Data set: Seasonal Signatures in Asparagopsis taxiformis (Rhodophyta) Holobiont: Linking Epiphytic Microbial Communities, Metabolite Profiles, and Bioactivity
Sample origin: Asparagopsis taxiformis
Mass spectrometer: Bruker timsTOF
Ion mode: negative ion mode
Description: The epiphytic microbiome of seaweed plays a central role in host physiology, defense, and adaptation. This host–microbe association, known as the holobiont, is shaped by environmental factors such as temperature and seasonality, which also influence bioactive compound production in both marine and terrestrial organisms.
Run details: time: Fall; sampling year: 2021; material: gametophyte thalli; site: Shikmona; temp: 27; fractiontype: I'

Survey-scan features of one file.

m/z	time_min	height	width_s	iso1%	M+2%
135.8949	14.52	2.0e3	47	-	-
676.2695	14.53	2.1e3	23	-	-
221.0673	14.53	1.7e3	41	-	-
587.3391	14.57	2.0e3	27	-	-
240.0790	14.57	1.8e3	40	-	-
299.0445	14.59	1.6e3	35	-	-
200.8926	14.59	1.3e3	12	-	-
446.2414	14.60	2.6e3	28	-	-
521.2199	14.60	1.7e3	17	-	-
238.9121	14.64	2.5e3	23	-	-
525.2089	14.68	1.4e3	14	-	-
527.2033	14.69	1.1e3	10	-	-
261.0598	14.75	1.4e3	16	-	-
158.9391	14.77	1.2e3	18	-	-
240.0794	14.80	1.5e3	7	-	-
469.1799	14.91	1.2e3	5	-	-
